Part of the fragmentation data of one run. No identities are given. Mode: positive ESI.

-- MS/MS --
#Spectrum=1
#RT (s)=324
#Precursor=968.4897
m/e,INTENSITY
155.069,0.070
357.276,0.121
392.314,0.056
393.318,0.087
397.269,1.000
398.270,0.322
399.275,0.062
415.298,0.048

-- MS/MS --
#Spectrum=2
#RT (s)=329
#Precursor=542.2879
m/e,INTENSITY
103.038,0.054
162.111,1.000
163.114,0.150
165.090,0.062
180.099,0.079
339.170,0.051
381.180,0.101
483.212,0.103
484.222,0.087

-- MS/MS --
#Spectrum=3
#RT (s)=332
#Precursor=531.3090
m/e,INTENSITY
85.028,0.112
107.084,0.067
123.042,0.089
129.075,0.063
130.052,0.164
130.086,0.093
144.100,0.231
149.136,0.072
157.049,0.083
164.047,0.066
177.134,0.067
180.103,0.073
189.160,0.149
192.051,0.070
207.173,0.204
223.154,0.073
225.182,0.126
231.084,0.066
269.191,0.063
278.056,0.064
309.202,0.650
311.207,0.125
319.107,0.077
343.160,0.071
350.151,0.083
430.221,0.065
529.356,0.068
531.304,1.000

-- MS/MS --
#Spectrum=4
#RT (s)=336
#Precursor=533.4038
m/e,INTENSITY
104.109,0.180
113.060,0.073
115.080,0.079
124.073,0.217
139.068,0.077
144.069,0.081
145.100,0.071
147.116,0.096
158.096,0.157
159.122,0.132
166.080,0.070
175.115,0.140
180.184,0.075
203.185,0.072
207.182,0.102
211.153,0.071
213.114,0.111
227.176,0.084
245.190,0.123
263.131,0.071
309.199,0.105
310.210,0.100
343.167,0.175
401.331,0.100
402.261,0.073
416.351,0.094
531.307,0.184
533.406,1.000

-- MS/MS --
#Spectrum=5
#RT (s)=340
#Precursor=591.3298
m/e,INTENSITY
180.101,1.000
181.104,0.073
303.168,0.397
304.171,0.041
343.165,0.121
344.168,0.073

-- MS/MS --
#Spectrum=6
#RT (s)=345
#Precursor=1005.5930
m/e,INTENSITY
155.070,0.117
313.152,0.090
314.150,0.051
339.270,0.058
471.303,0.041
492.307,0.115
615.308,1.000
616.311,0.364
617.320,0.087

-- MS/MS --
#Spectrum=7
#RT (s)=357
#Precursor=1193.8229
m/e,INTENSITY
155.069,0.078
173.080,0.042
205.100,0.049
413.261,1.000
414.264,0.269
415.262,0.041
431.276,0.045
803.537,0.660
804.546,0.278
805.550,0.117

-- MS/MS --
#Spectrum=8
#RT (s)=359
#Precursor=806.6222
m/e,INTENSITY
99.046,0.074
109.029,0.117
111.042,0.050
141.053,0.059
146.085,0.049
166.059,0.057
205.106,0.064
223.057,0.052
277.183,0.060
311.206,0.051
327.183,0.073
378.280,0.053
393.183,0.052
395.305,0.081
413.197,0.067
413.263,0.602
414.266,0.168
414.329,0.272
415.334,0.053
416.349,1.000
417.215,0.079
417.354,0.287
418.348,0.071
431.280,0.077
432.306,0.058
473.249,0.069
571.732,0.062
751.309,0.073

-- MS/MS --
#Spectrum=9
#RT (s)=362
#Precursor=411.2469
m/e,INTENSITY
105.071,0.034
119.088,0.029
121.102,0.047
123.080,0.039
127.113,0.025
131.116,0.027
132.987,0.025
135.077,0.025
143.085,0.030
146.100,0.027
161.100,0.030
161.133,0.060
183.114,0.034
194.054,0.026
199.142,0.030
201.160,0.078
211.083,0.027
212.148,0.028
213.166,0.023
253.190,0.054
271.204,0.068
281.084,0.026
289.737,0.028
355.251,0.032
356.259,0.028
396.319,0.061
398.335,0.033
411.245,1.000

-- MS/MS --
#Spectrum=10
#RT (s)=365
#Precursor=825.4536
m/e,INTENSITY
371.254,0.138
372.256,0.053
389.266,0.070
437.192,1.000
438.190,0.277

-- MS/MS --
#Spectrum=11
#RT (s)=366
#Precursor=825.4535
m/e,INTENSITY
163.066,0.047
178.128,0.051
187.088,0.070
193.079,0.081
194.115,0.054
195.098,0.066
222.159,0.050
223.050,0.059
239.107,0.054
255.205,0.050
258.194,0.054
291.227,0.053
353.237,0.063
365.166,0.052
371.254,0.185
372.257,0.102
381.162,0.059
389.270,0.090
390.275,0.078
411.267,0.058
437.190,1.000
438.194,0.336
439.153,0.047
439.195,0.082
506.246,0.052
511.287,0.062
516.251,0.054
531.338,0.050

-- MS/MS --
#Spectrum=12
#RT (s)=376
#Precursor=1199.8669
m/e,INTENSITY
415.280,1.000
416.283,0.281
433.289,0.159
807.575,0.829
808.577,0.448
809.578,0.129

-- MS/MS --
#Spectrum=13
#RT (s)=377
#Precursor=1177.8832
m/e,INTENSITY
357.277,0.992
358.280,0.255
375.287,0.478
376.290,0.124
393.298,0.062
767.581,0.105
768.584,0.056
785.590,1.000
786.593,0.529
787.597,0.137

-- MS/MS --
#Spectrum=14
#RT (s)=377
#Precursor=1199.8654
m/e,INTENSITY
415.279,1.000
416.281,0.257
417.287,0.046
433.289,0.177
434.295,0.046
807.571,0.801
808.574,0.485
809.577,0.130

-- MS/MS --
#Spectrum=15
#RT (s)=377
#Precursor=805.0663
m/e,INTENSITY
357.274,0.081
410.321,0.044
413.262,0.044
415.277,1.000
416.282,0.174
433.289,0.140

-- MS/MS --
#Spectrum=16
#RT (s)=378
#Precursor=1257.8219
m/e,INTENSITY
155.071,0.185
173.076,0.135
199.092,0.053
205.101,0.110
249.131,0.092
263.139,0.053
293.156,0.082
471.219,0.119
473.236,1.000
474.240,0.267
475.233,0.240
476.228,0.103
865.528,0.208
866.544,0.097
867.532,0.094
868.531,0.043

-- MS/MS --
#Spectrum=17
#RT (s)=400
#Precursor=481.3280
m/e,INTENSITY
95.050,0.063
97.066,0.064
109.104,0.089
123.110,0.065
133.076,0.061
137.097,0.049
138.135,0.058
140.068,0.050
161.096,0.069
165.090,1.000
166.093,0.129
169.082,0.055
183.064,0.060
185.130,0.077
191.075,0.048
191.108,0.061
205.118,0.142
259.190,0.072
264.195,0.055
335.205,0.066
347.144,0.073
415.206,0.065
441.211,0.054
481.333,0.335

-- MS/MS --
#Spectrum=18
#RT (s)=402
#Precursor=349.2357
m/e,INTENSITY
121.062,0.043
131.990,0.045
135.112,0.044
137.094,0.267
165.090,1.000
166.097,0.155
202.110,0.056
299.168,0.046

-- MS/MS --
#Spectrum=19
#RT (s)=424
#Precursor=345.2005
m/e,INTENSITY
77.038,0.054
105.032,1.000
105.078,0.050
119.087,0.047
127.075,0.052
129.034,0.061
137.057,0.051
154.044,0.050
161.094,0.067
163.078,0.256
177.134,0.050
188.082,0.044
193.121,0.137
217.122,0.065
225.107,0.057
281.189,0.047

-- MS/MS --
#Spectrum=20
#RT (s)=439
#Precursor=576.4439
m/e,INTENSITY
149.132,0.222
150.028,0.063
151.110,0.077
153.087,0.056
169.119,0.137
177.161,0.158
191.180,0.139
195.132,0.110
203.177,0.062
205.159,0.063
209.142,0.084
221.157,0.055
223.165,0.055
231.210,0.102
236.163,0.053
245.226,0.094
249.183,0.179
263.198,0.139
269.130,0.057
301.135,0.220
324.271,0.114
341.281,0.232
359.294,0.610
360.294,0.161
381.269,0.198
382.273,0.061
399.283,1.000
400.287,0.239

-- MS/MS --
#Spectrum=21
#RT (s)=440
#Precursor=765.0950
m/e,INTENSITY
195.135,0.043
209.151,0.073
341.280,0.099
359.294,0.845
360.294,0.212
381.271,0.175
382.280,0.070
399.285,1.000
400.287,0.304
401.290,0.057

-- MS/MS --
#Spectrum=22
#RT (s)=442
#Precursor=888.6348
m/e,INTENSITY
323.268,0.056
341.282,0.144
455.312,0.046
494.326,1.000
495.328,0.258
496.332,0.061
512.334,0.486
513.341,0.125

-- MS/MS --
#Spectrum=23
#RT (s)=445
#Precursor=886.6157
m/e,INTENSITY
341.281,0.115
494.325,1.000
495.326,0.285
496.328,0.051
512.331,0.498
513.336,0.161
517.294,0.049

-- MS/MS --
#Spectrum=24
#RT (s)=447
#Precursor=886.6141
m/e,INTENSITY
237.080,0.044
323.268,0.045
341.283,0.104
342.284,0.068
411.189,0.041
455.210,0.044
455.338,0.076
492.317,0.050
494.320,1.000
495.324,0.481
501.359,0.054
510.318,0.120
511.327,0.061
512.336,0.363
513.330,0.150
514.335,0.058
515.300,0.046
517.281,0.056

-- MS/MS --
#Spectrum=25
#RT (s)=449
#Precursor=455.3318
m/e,INTENSITY
108.056,0.041
115.037,0.252
121.103,0.038
123.114,0.040
137.057,0.045
147.113,0.084
162.135,0.038
165.090,0.202
173.032,0.048
173.105,0.052
173.131,0.067
179.102,0.054
182.116,0.072
183.100,0.040
187.147,0.055
191.142,0.062
195.097,0.036
201.162,0.039
210.082,0.046
217.120,0.042
221.111,0.073
239.004,0.038
251.068,0.042
267.126,0.038
283.125,0.038
319.185,0.039
353.190,0.061
455.332,1.000

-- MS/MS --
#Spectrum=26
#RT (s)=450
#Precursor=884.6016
m/e,INTENSITY
136.039,0.067
137.056,0.040
154.047,0.050
179.061,0.043
299.258,0.046
323.271,0.066
339.268,0.044
340.269,0.051
407.242,0.041
455.335,0.396
456.352,0.043
492.312,0.524
493.316,0.145
494.325,0.215
495.335,0.093
510.323,1.000
511.326,0.410
512.329,0.162

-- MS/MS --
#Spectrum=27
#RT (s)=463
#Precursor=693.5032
m/e,INTENSITY
137.057,0.050
181.084,0.050
181.104,0.044
210.082,0.044
253.247,0.049
265.139,0.050
287.133,0.042
321.239,0.877
322.238,0.293
323.161,0.057
323.253,0.058
325.115,0.046
335.137,0.041
393.198,0.047
395.180,0.060
395.251,1.000
396.268,0.203
397.186,0.089
399.172,0.045
399.214,0.093
431.265,0.042

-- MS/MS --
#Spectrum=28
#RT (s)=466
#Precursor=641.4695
m/e,INTENSITY
95.048,0.073
105.031,0.073
123.039,0.060
137.055,0.064
144.089,0.073
165.093,0.100
195.097,0.108
197.078,0.071
209.077,0.230
223.129,0.092
281.143,0.060
283.138,0.070
293.137,0.062
295.111,0.074
307.139,0.070
309.167,0.070
321.240,0.104
324.149,0.070
340.177,0.092
341.158,0.211
342.160,0.141
343.161,0.066
343.221,1.000
344.223,0.285
345.170,0.095
347.150,0.091
579.319,0.093
639.336,0.170

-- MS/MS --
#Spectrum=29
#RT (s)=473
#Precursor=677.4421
m/e,INTENSITY
141.093,0.080
176.113,0.075
178.106,0.051
193.085,0.072
193.116,0.063
197.089,0.053
208.063,0.054
209.155,0.054
219.057,0.061
221.116,0.054
249.115,0.057
273.024,0.052
273.153,0.062
275.198,0.053
313.154,0.060
320.231,0.052
321.166,0.071
323.151,0.098
349.195,0.071
353.158,0.061
363.168,0.119
365.205,0.083
381.187,0.098
387.169,0.080
403.287,0.052
419.186,0.068
559.319,0.082
677.445,1.000

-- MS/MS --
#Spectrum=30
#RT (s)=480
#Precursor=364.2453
m/e,INTENSITY
80.048,0.070
94.041,0.050
97.104,0.053
99.083,0.061
108.044,0.157
109.097,0.055
136.039,1.000
137.042,0.054
154.048,0.096
167.141,0.049
193.084,0.050
199.075,0.052
206.085,0.101
211.203,0.050
221.099,0.048
243.206,0.052
251.044,0.048
251.146,0.068
259.159,0.050
290.174,0.046
346.230,0.068

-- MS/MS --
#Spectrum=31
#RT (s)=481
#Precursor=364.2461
m/e,INTENSITY
81.068,0.040
95.086,0.091
96.089,0.047
108.045,0.522
109.099,0.052
110.058,0.047
121.058,0.042
126.057,0.047
136.039,1.000
137.039,0.091
145.105,0.047
154.046,0.081
165.052,0.054
187.101,0.045
199.105,0.043
206.071,0.042
209.197,0.053
211.207,0.121
220.129,0.043
234.106,0.063
235.078,0.046
262.140,0.045
290.174,0.070
346.236,0.054
347.239,0.046
364.242,0.131

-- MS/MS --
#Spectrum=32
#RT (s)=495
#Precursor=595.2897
m/e,INTENSITY
113.063,0.033
123.045,0.051
142.081,0.038
152.030,0.029
165.087,0.085
181.078,0.031
191.071,0.033
197.110,0.032
237.104,0.048
244.128,0.029
277.137,0.034
279.112,0.031
295.112,0.038
303.235,0.035
311.160,0.035
323.145,0.030
337.160,0.048
435.268,0.055
462.243,0.038
463.254,0.077
506.232,0.029
520.249,0.037
535.273,0.349
536.266,0.107
537.271,0.060
566.254,0.042
580.272,0.053
595.290,1.000

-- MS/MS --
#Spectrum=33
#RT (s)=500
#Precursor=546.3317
m/e,INTENSITY
106.071,0.049
121.105,0.084
124.081,0.066
141.092,0.047
148.040,0.062
150.059,0.081
153.052,0.050
179.076,0.046
181.085,0.114
188.107,0.063
203.096,0.051
214.006,0.054
242.296,0.052
269.205,0.053
281.134,0.054
293.195,0.046
305.121,0.057
319.103,0.307
375.169,1.000
376.174,0.106
377.178,0.076
431.227,0.184
432.258,0.050
448.290,0.051
460.236,0.058
487.293,0.054
488.327,0.061
527.472,0.061

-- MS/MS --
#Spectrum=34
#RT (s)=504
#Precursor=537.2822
m/e,INTENSITY
121.096,0.023
135.076,0.024
145.085,0.081
175.108,0.026
179.101,0.024
181.082,0.029
193.085,0.027
295.114,0.029
393.205,0.024
421.239,0.044
422.236,0.061
435.229,0.025
436.257,0.027
437.268,0.125
438.272,0.038
449.231,0.027
463.255,0.031
465.304,0.025
466.307,0.027
494.267,0.040
508.242,0.091
509.290,0.418
510.295,0.157
521.237,0.026
522.257,0.074
523.267,0.044
535.325,0.048
537.282,1.000

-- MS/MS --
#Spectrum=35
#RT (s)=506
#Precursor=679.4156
m/e,INTENSITY
111.077,0.034
125.023,0.034
137.060,0.039
139.110,0.029
167.110,0.035
179.067,0.037
193.082,0.039
211.091,0.032
223.885,0.040
237.140,0.031
254.285,0.033
263.125,0.043
265.099,0.031
270.129,0.029
305.167,0.035
317.213,0.030
323.127,0.030
323.177,0.039
325.168,0.034
334.207,0.036
353.185,0.029
379.201,0.032
396.224,0.033
409.208,0.029
435.266,0.045
460.235,0.044
621.308,0.033
679.421,1.000

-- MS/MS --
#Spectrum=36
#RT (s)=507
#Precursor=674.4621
m/e,INTENSITY
99.042,0.083
102.060,0.064
137.053,0.128
149.053,0.072
153.089,0.084
198.080,0.091
205.137,0.105
219.179,0.075
267.120,1.000
269.130,0.067
323.182,0.919
324.185,0.102
325.152,0.081
341.149,0.079
345.152,0.069
379.242,0.070
401.237,0.074
415.172,0.380
416.171,0.160
433.182,0.497
433.322,0.086
471.237,0.148
472.238,0.094
489.248,0.133
527.291,0.123
528.295,0.141
529.305,0.065
583.359,0.066

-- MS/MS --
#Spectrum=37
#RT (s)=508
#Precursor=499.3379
m/e,INTENSITY
81.074,0.040
85.031,0.048
105.069,0.058
121.104,0.043
137.098,0.053
151.037,0.048
154.090,0.042
165.057,0.040
165.090,0.052
173.129,0.058
179.067,0.102
181.127,0.044
191.177,0.040
193.086,0.048
193.121,0.083
193.160,0.040
195.095,0.049
221.037,0.064
224.059,0.053
251.125,0.040
253.131,0.079
255.115,0.045
261.120,0.049
265.142,0.053
295.245,0.041
383.218,0.040
481.329,0.064
499.338,1.000

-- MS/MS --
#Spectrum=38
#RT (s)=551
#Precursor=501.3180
m/e,INTENSITY
123.043,0.056
123.078,0.049
133.061,0.047
161.126,0.044
179.086,0.057
197.077,0.188
223.095,0.098
237.143,0.040
239.080,0.043
240.086,0.042
248.082,0.043
251.131,0.049
252.158,0.045
279.124,0.042
280.156,0.051
310.138,0.040
337.155,0.042
355.141,0.041
415.350,0.049
485.288,0.044
489.349,0.056
499.306,0.042
501.316,1.000

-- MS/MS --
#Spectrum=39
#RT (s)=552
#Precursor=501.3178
m/e,INTENSITY
107.048,0.069
123.041,0.137
123.082,0.040
133.102,0.091
145.092,0.040
173.077,0.040
175.036,0.046
175.149,0.037
181.089,0.063
181.124,0.062
184.071,0.045
195.098,0.089
201.085,0.044
209.116,0.048
223.133,0.040
238.112,0.073
242.109,0.058
255.095,0.052
256.137,0.039
269.144,0.045
270.141,0.040
279.128,0.058
309.124,0.042
343.215,0.039
388.170,0.042
445.351,0.044
446.370,0.055
501.319,1.000

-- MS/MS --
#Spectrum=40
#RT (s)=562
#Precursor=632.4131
m/e,INTENSITY
123.040,0.103
148.087,0.066
165.087,0.071
174.110,0.067
183.064,0.119
189.116,0.064
203.085,0.070
209.085,0.084
210.081,0.065
211.100,0.098
233.084,0.074
239.085,0.135
251.159,0.078
290.142,0.066
293.168,0.167
294.170,0.109
308.145,0.229
323.140,0.078
343.169,0.069
377.259,0.077
391.326,0.061
433.370,0.061
461.277,0.070
571.363,0.080
572.391,0.252
573.394,0.069
630.399,0.263
632.412,1.000

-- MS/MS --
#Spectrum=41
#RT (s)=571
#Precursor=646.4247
m/e,INTENSITY
123.040,0.100
126.030,0.036
179.104,0.039
181.081,0.049
195.100,0.040
197.077,0.044
207.136,0.053
223.095,0.061
234.147,0.116
235.142,0.040
241.105,0.044
251.124,0.053
253.102,0.112
255.115,0.053
262.140,0.057
267.116,0.037
271.143,0.049
280.151,0.103
319.129,0.033
329.154,0.045
330.157,0.032
366.198,0.035
474.278,0.069
517.353,0.048
586.405,0.228
587.407,0.047
643.468,0.037
646.423,1.000

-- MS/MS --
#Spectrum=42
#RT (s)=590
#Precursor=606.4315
m/e,INTENSITY
124.049,0.081
149.097,0.137
165.084,0.077
177.089,0.130
181.086,0.083
189.128,0.116
190.125,0.094
197.076,0.085
217.118,0.100
218.126,0.073
235.127,0.291
251.124,0.071
255.118,0.085
258.147,0.354
259.153,0.093
267.112,0.081
267.152,0.079
276.156,1.000
277.158,0.238
279.105,0.089
294.168,0.079
295.154,0.114
322.164,0.254
335.172,0.074
336.181,0.327
364.171,0.164
434.284,0.349
606.429,0.366

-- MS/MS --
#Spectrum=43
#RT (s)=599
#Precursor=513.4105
m/e,INTENSITY
123.041,0.276
137.058,0.103
165.057,0.058
181.079,0.041
191.067,0.047
193.082,0.060
194.091,0.043
197.077,0.053
203.177,0.040
211.066,0.054
211.095,0.043
215.108,0.043
223.091,0.057
235.134,0.075
250.114,0.046
251.130,0.054
253.097,0.048
255.121,0.051
267.116,0.073
309.164,0.079
323.172,0.044
325.173,0.059
335.143,0.073
343.145,0.041
367.169,0.045
379.135,0.046
383.211,0.049
513.409,1.000

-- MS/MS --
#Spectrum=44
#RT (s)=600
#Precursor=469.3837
m/e,INTENSITY
123.040,0.031
124.043,0.033
137.054,0.027
137.134,0.055
139.070,0.025
163.069,0.042
169.043,0.032
179.063,0.045
181.084,0.110
181.119,0.035
183.065,0.032
183.138,0.027
195.093,0.024
205.155,0.024
207.100,0.029
223.087,0.039
262.105,0.025
277.142,0.028
279.111,0.038
279.151,0.041
291.122,0.024
299.247,0.027
303.153,0.036
309.133,0.038
319.212,0.026
469.384,1.000

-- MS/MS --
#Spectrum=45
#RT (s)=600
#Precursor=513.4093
m/e,INTENSITY
86.095,0.025
97.063,0.028
97.102,0.042
103.121,0.028
137.058,0.047
139.074,0.024
147.113,0.024
152.040,0.026
163.070,0.026
181.083,0.032
182.083,0.025
183.061,0.042
193.087,0.036
195.097,0.088
209.077,0.111
210.090,0.029
222.113,0.035
241.104,0.024
255.121,0.027
267.088,0.030
267.119,0.070
269.140,0.050
271.171,0.027
307.148,0.035
383.152,0.033
449.329,0.023
457.215,0.023
513.408,1.000

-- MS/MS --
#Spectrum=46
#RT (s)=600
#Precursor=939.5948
m/e,INTENSITY
173.082,0.040
253.109,0.038
366.236,0.037
369.184,0.048
386.189,0.030
393.167,0.032
415.171,0.046
416.181,0.033
439.225,0.032
453.212,0.035
472.237,0.033
482.257,0.030
491.324,0.030
491.443,0.038
527.308,0.031
528.298,0.037
577.365,0.032
581.210,0.029
582.244,0.055
583.271,0.028
638.311,0.031
695.371,0.061
732.395,0.029
735.429,0.030
750.442,0.050
937.553,0.031
939.599,1.000

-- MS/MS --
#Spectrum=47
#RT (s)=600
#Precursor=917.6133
m/e,INTENSITY
219.165,0.050
259.168,0.057
415.174,0.716
416.178,0.135
417.181,0.046
471.233,0.840
472.241,0.139
527.299,1.000
528.301,0.244
529.300,0.044
563.226,0.148
564.230,0.073
581.238,0.628
582.236,0.112
583.238,0.056
583.359,0.083
584.364,0.063
619.283,0.191
620.297,0.119
637.301,0.450
638.302,0.133
675.354,0.240
676.354,0.133
677.364,0.050
693.358,0.244
731.414,0.177
732.428,0.053
749.419,0.145

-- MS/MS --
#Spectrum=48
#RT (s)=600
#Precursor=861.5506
m/e,INTENSITY
149.061,0.114
163.110,0.056
219.177,0.049
267.120,0.107
339.145,0.069
415.172,0.840
416.175,0.157
439.248,0.060
471.237,0.963
472.241,0.397
527.296,1.000
528.302,0.242
563.228,0.270
581.239,0.399
583.358,0.100
619.290,0.139
620.292,0.105
637.301,0.154
638.305,0.120
639.323,0.060
639.424,0.057
675.345,0.112
676.354,0.085
693.357,0.079
695.345,0.049
731.411,0.115
732.401,0.096
844.564,0.057

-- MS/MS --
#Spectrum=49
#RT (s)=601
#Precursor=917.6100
m/e,INTENSITY
415.171,0.895
416.177,0.179
471.235,0.920
472.239,0.229
473.241,0.043
527.297,1.000
528.299,0.403
529.302,0.081
563.225,0.177
564.235,0.043
581.233,0.507
582.236,0.198
583.240,0.061
583.359,0.099
619.283,0.186
620.292,0.099
637.296,0.417
638.296,0.171
639.300,0.041
639.420,0.067
675.347,0.172
676.356,0.065
693.358,0.198
694.364,0.105
731.414,0.194
732.416,0.088
749.422,0.101
750.430,0.061

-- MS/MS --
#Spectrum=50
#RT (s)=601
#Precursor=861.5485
m/e,INTENSITY
163.110,0.042
267.123,0.048
415.171,1.000
416.175,0.216
417.179,0.061
471.233,0.700
472.241,0.212
527.298,0.636
528.297,0.354
529.307,0.068
563.225,0.181
564.229,0.079
581.237,0.396
582.246,0.140
584.358,0.047
619.292,0.125
620.286,0.082
637.298,0.176
638.308,0.067
675.354,0.154
676.351,0.063
693.364,0.075
694.366,0.056
731.414,0.095
732.438,0.044
861.548,0.049

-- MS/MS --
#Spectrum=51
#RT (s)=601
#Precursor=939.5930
m/e,INTENSITY
141.135,0.022
157.122,0.027
284.179,0.021
416.181,0.070
425.205,0.022
436.249,0.021
471.241,0.033
472.241,0.042
494.245,0.022
528.298,0.057
581.237,0.029
582.240,0.040
584.364,0.048
637.291,0.020
638.303,0.025
639.452,0.023
640.314,0.024
693.350,0.026
694.365,0.068
732.429,0.026
750.422,0.038
878.606,0.021
936.635,0.028
939.597,1.000

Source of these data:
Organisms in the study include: Homo sapiens, Bacteria
Acquired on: Orbitrap Fusion
Preparation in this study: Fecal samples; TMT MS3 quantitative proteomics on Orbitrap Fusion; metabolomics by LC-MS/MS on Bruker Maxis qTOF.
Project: UC Severity Multiomics MSV000082094
